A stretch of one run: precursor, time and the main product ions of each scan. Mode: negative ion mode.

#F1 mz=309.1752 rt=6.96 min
strong (>30%): 309.1722

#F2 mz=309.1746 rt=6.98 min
strong (>30%): 309.1735
medium (5-30%): 188.9405 220.9163

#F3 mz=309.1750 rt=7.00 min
strong (>30%): 309.1729

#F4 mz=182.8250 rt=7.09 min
strong (>30%): 182.8259

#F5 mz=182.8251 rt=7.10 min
strong (>30%): 100.9271 101.9252 182.8255

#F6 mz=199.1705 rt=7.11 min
strong (>30%): 199.1682

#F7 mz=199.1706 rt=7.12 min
strong (>30%): 199.1687

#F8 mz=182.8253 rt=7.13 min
strong (>30%): 182.8248

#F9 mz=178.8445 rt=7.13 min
strong (>30%): 178.8444

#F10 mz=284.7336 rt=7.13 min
strong (>30%): 182.8258 211.2091

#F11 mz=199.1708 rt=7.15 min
strong (>30%): 199.1704

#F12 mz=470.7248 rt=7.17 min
strong (>30%): 126.9053 470.7263

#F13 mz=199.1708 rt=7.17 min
strong (>30%): 199.1717

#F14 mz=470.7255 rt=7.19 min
strong (>30%): 126.9050 470.7263

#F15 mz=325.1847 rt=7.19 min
strong (>30%): 325.1841
medium (5-30%): 263.2342

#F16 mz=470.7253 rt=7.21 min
strong (>30%): 126.9051 470.7245
medium (5-30%): 325.1870 343.8194 448.3872

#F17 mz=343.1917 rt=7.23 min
strong (>30%): 343.1918
weak (<5%): 281.8351

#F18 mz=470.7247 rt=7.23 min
strong (>30%): 126.9058 470.7244

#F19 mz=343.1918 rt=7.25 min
strong (>30%): 343.1921

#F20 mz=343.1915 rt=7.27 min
strong (>30%): 343.1906

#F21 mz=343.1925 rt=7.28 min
strong (>30%): 343.1927

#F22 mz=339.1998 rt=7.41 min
strong (>30%): 339.1985

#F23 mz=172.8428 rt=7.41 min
strong (>30%): 136.9359

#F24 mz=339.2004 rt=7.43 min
strong (>30%): 339.2009
medium (5-30%): 126.9067

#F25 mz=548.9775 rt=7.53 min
strong (>30%): 475.9965 476.9910 477.9973 548.9786
medium (5-30%): 114.9838 126.9022 150.9188 190.9190 474.9878 478.9975 546.9843

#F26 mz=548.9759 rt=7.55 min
strong (>30%): 475.9954 476.9910 478.9915 548.9772
medium (5-30%): 124.9208 191.9178 272.8399 477.9934 546.9780

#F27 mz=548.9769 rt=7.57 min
strong (>30%): 114.9853 184.9861 474.9864 475.9966 476.9928 478.9890 548.9741

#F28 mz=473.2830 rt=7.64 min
strong (>30%): 473.2832

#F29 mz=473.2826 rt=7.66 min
strong (>30%): 473.2825
medium (5-30%): 126.9054

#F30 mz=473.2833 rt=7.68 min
strong (>30%): 473.2856
medium (5-30%): 473.3315

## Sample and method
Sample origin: Asparagopsis taxiformis
Instrument: Bruker timsTOF
Run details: sampling year: 2021; time: Summer; material: gametophyte thalli; chromatography: Reversed phase; Phenomenex Kinetex C18 (50 x 2.1mm,1.7um)
Project: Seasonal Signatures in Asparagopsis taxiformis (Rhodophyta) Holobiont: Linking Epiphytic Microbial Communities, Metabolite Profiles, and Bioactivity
